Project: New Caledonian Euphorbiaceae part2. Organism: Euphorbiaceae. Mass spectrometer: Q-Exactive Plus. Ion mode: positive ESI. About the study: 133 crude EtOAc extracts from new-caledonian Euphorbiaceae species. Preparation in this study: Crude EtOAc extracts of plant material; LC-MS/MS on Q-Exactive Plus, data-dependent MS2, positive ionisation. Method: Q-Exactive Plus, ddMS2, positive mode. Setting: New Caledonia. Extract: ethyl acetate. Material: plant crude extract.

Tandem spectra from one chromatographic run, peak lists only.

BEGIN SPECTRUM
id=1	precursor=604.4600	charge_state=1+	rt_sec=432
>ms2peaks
586.447,332 | 585.444,999 | 567.433,188 | 419.307,127
418.304,89 | 401.297,362 | 400.294,269 | 399.291,95
363.244,195 | 362.241,203 | 361.234,124 | 360.226,66
335.250,74 | 334.247,92 | 333.239,76 | 251.155,85
250.152,170 | 249.149,123
END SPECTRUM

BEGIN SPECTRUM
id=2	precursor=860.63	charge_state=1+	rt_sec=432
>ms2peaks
619.446,111 | 602.437,215 | 601.435,346 | 558.447,73
557.445,131 | 517.377,82 | 506.380,350 | 505.376,626
493.348,441 | 492.345,999 | 447.343,65 | 446.338,122
375.264,127 | 353.283,63 | 248.165,66 | 226.182,188
210.151,72 | 86.098,114
END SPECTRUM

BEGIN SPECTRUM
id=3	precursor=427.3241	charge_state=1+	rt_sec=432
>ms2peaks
427.323,355 | 382.321,186 | 381.318,999 | 273.223,164
243.176,92 | 147.118,86 | 135.118,170 | 123.118,88
121.103,157 | 119.087,97 | 109.102,167 | 107.087,206
95.087,238 | 93.071,96 | 83.087,220 | 81.071,98
69.071,921 | 57.071,201
END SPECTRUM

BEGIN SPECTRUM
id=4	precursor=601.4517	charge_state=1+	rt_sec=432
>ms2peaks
584.443,849 | 583.439,999 | 566.431,149 | 565.429,191
417.302,238 | 400.294,347 | 399.292,673 | 362.242,151
361.239,490 | 359.223,190 | 347.223,160 | 334.248,84
333.244,220 | 331.229,94 | 319.228,120 | 303.233,101
250.153,94 | 249.150,383
END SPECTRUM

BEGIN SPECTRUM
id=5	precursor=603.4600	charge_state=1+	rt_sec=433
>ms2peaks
585.444,399 | 584.441,999 | 566.430,187 | 418.305,125
401.300,75 | 400.294,419 | 399.291,162 | 362.242,213
361.238,147 | 360.226,68 | 348.226,88 | 334.247,132
333.243,90 | 304.236,70 | 264.168,123 | 263.165,145
250.152,93 | 249.149,102
END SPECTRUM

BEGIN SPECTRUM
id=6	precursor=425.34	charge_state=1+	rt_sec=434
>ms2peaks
219.175,999 | 205.159,399 | 201.164,298 | 191.180,305
191.143,227 | 187.149,337 | 177.164,207 | 175.149,232
163.149,298 | 149.133,213 | 135.117,238 | 133.102,215
121.102,387 | 119.086,225 | 109.102,340 | 107.086,398
95.086,582 | 81.071,241
END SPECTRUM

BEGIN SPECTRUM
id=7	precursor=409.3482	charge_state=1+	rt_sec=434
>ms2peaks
205.159,589 | 203.180,999 | 189.165,380 | 187.149,431
177.164,974 | 175.149,401 | 163.149,454 | 149.133,647
147.117,332 | 135.117,400 | 133.102,449 | 121.102,660
119.086,313 | 109.102,558 | 107.086,677 | 95.086,962
81.071,477 | 69.071,367
END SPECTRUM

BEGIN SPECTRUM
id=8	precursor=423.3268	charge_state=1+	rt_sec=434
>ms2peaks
423.327,999 | 219.175,38 | 217.159,41 | 205.159,231
203.144,266 | 201.164,34 | 201.128,53 | 185.133,31
161.133,35 | 159.117,37 | 135.117,43 | 133.102,61
121.102,40 | 119.086,33 | 109.102,54 | 107.086,35
95.086,48 | 69.071,32
END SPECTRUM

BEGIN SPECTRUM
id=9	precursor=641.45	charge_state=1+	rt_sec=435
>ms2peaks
641.443,501 | 624.436,208 | 623.432,999 | 597.416,86
581.424,21 | 485.364,59
END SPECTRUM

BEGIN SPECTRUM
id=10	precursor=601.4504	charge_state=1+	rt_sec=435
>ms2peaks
584.441,217 | 583.438,999 | 565.427,151 | 547.414,44
431.319,64 | 415.286,47 | 413.307,130 | 399.290,184
377.269,61 | 361.239,240 | 359.221,73 | 347.222,172
333.244,192 | 331.227,55 | 319.227,145 | 303.233,82
263.165,241 | 67.055,46
END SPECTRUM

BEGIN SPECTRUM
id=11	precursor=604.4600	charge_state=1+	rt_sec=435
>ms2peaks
586.448,354 | 585.444,999 | 567.434,151 | 415.315,81
401.298,94 | 400.295,72 | 363.245,119 | 362.242,118
361.236,73 | 349.229,87 | 348.226,86 | 335.250,103
334.246,110 | 333.242,86 | 320.231,65 | 265.171,74
264.168,125 | 263.165,113
END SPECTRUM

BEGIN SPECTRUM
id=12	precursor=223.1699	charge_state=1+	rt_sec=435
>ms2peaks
223.170,642 | 205.159,342 | 187.149,206 | 177.957,232
177.164,899 | 163.149,242 | 155.975,369 | 125.097,248
123.117,191 | 121.102,621 | 113.060,999 | 109.102,287
107.086,442 | 95.086,417 | 93.071,268 | 83.086,209
81.071,212 | 69.071,361
END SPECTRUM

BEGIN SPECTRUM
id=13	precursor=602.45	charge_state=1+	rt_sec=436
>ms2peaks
585.446,80 | 584.442,798 | 583.439,999 | 566.432,137
565.428,172 | 413.307,131 | 400.295,88 | 399.292,206
362.243,108 | 361.239,295 | 359.224,83 | 348.227,76
347.223,227 | 334.247,78 | 333.244,256 | 319.228,177
303.233,93 | 263.165,309
END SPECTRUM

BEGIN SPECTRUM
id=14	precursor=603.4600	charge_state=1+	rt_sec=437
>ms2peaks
585.444,415 | 584.441,999 | 566.429,175 | 418.305,65
414.309,90 | 400.294,242 | 399.291,111 | 362.241,190
361.238,134 | 348.226,133 | 347.222,97 | 334.247,145
333.243,117 | 320.231,88 | 319.227,80 | 264.168,121
263.165,166 | 63.976,69
END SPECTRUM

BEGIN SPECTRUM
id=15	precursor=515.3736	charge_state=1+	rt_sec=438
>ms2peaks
469.367,781 | 373.273,324 | 205.159,378 | 203.179,412
201.164,736 | 191.179,379 | 189.164,999 | 187.148,269
175.148,278 | 149.133,269 | 147.117,336 | 135.117,514
133.101,346 | 121.101,353 | 119.086,337 | 109.101,331
107.086,270 | 95.086,466
END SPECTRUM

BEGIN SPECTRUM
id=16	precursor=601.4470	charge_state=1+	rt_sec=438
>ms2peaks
584.440,201 | 583.436,999 | 565.425,217 | 547.415,53
417.300,214 | 401.268,115 | 400.292,98 | 399.289,919
363.253,64 | 362.241,43 | 361.237,585 | 359.221,147
347.222,346 | 333.242,278 | 331.227,188 | 319.227,164
81.071,65 | 67.055,52
END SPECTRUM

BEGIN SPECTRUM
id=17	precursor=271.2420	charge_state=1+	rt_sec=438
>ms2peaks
271.242,999 | 215.180,393 | 201.164,289 | 175.148,308
163.148,267 | 161.132,323 | 149.133,305 | 147.117,231
135.117,390 | 133.101,232 | 123.117,264 | 121.101,426
119.086,299 | 109.102,539 | 107.086,384 | 105.070,363
95.086,541 | 81.070,407
END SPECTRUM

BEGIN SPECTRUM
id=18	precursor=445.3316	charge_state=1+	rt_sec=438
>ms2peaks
239.180,76 | 159.117,77 | 149.132,76 | 147.117,73
145.101,116 | 135.117,69 | 133.101,186 | 123.117,68
121.101,83 | 109.102,108 | 107.086,113 | 105.070,68
95.086,162 | 93.071,105 | 83.086,245 | 81.070,130
69.071,999 | 57.071,160
END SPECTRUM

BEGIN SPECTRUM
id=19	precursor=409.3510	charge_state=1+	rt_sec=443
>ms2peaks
205.161,374 | 203.181,809 | 189.166,500 | 187.150,501
177.166,381 | 175.150,533 | 163.150,464 | 149.134,478
147.118,377 | 135.118,430 | 135.082,451 | 133.103,403
121.103,617 | 119.087,403 | 109.103,657 | 107.087,699
95.087,999 | 81.071,415
END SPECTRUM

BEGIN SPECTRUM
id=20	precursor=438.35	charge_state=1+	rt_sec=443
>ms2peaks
215.182,555 | 203.182,552 | 201.166,653 | 189.166,673
177.166,558 | 175.150,569 | 163.150,747 | 159.118,457
147.118,471 | 135.118,396 | 133.103,759 | 123.118,436
121.103,770 | 119.087,661 | 109.103,893 | 107.087,736
95.087,999 | 81.071,469
END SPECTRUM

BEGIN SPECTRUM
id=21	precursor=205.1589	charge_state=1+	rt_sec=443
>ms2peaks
205.159,229 | 187.148,87 | 164.115,76 | 163.148,117
163.112,999 | 161.133,90 | 149.096,119 | 147.117,49
145.101,103 | 135.117,71 | 133.101,45 | 121.101,182
119.086,116 | 113.964,69 | 107.086,229 | 95.086,66
93.070,60 | 69.071,49
END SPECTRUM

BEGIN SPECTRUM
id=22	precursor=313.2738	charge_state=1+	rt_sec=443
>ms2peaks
313.275,117 | 257.248,31 | 123.117,60 | 109.102,166
107.086,60 | 103.076,56 | 97.102,100 | 95.086,357
89.060,62 | 85.102,410 | 83.086,191 | 81.070,248
71.086,722 | 69.071,164 | 67.055,124 | 57.071,999
57.034,286 | 55.055,84
END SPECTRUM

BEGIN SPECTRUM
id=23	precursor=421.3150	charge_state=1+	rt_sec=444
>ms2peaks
421.310,100 | 215.145,150 | 202.133,89 | 201.130,999
199.114,61 | 191.145,69 | 187.150,135 | 173.134,202
159.119,101 | 147.118,71 | 133.103,82 | 123.119,61
121.103,80 | 119.087,73 | 109.103,201 | 107.087,90
95.087,137 | 81.071,83
END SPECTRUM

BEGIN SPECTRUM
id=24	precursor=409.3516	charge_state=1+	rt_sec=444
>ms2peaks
203.182,555 | 189.166,414 | 187.150,401 | 177.166,314
175.150,503 | 163.150,419 | 161.134,336 | 149.134,411
147.119,343 | 135.118,382 | 135.082,344 | 133.103,403
121.103,554 | 119.087,382 | 109.103,615 | 107.087,649
95.087,999 | 81.071,443
END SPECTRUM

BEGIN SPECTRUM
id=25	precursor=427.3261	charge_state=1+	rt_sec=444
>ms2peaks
427.323,220 | 409.314,192 | 381.319,506 | 353.286,160
340.280,999 | 339.273,266 | 325.257,286 | 191.182,208
135.118,195 | 123.119,216 | 121.103,230 | 119.087,167
109.103,346 | 107.087,264 | 95.087,533 | 83.087,170
81.071,271 | 69.071,244
END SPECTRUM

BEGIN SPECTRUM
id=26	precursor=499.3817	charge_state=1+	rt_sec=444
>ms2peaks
499.385,418 | 483.317,147 | 468.359,256 | 467.355,999
400.296,143 | 399.292,820 | 347.258,162 | 329.249,102
279.125,41 | 261.187,101 | 194.130,147 | 193.123,73
126.067,34 | 109.103,39 | 95.087,78 | 81.071,37
69.071,33 | 65.893,38
END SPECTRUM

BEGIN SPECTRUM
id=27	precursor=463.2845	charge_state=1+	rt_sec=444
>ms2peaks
463.284,786 | 356.230,138 | 355.226,999 | 185.116,25
131.048,38
END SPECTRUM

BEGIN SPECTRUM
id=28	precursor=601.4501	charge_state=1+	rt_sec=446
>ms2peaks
584.442,469 | 583.439,530 | 566.431,226 | 565.428,260
417.302,144 | 400.295,499 | 399.291,999 | 385.276,88
362.242,119 | 361.239,250 | 348.227,181 | 347.223,519
333.244,193 | 331.228,104 | 319.228,186 | 263.165,165
81.071,89 | 67.055,108
END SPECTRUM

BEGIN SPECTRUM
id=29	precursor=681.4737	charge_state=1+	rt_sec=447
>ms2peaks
681.473,999 | 664.466,49 | 663.462,252 | 637.447,43
635.472,14 | 377.231,75 | 376.220,39 | 375.216,419
359.221,156 | 317.210,88 | 262.255,16 | 246.161,18
245.154,19 | 219.137,16 | 217.158,20 | 181.048,23
81.071,15 | 60.045,20
END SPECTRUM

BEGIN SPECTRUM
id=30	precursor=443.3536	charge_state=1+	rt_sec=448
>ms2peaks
217.159,715 | 205.159,476 | 191.180,664 | 189.164,390
177.128,519 | 163.149,432 | 149.133,399 | 147.117,484
137.133,363 | 135.117,550 | 133.102,405 | 123.117,448
121.102,556 | 119.086,430 | 109.102,771 | 107.086,476
95.086,999 | 81.071,533
END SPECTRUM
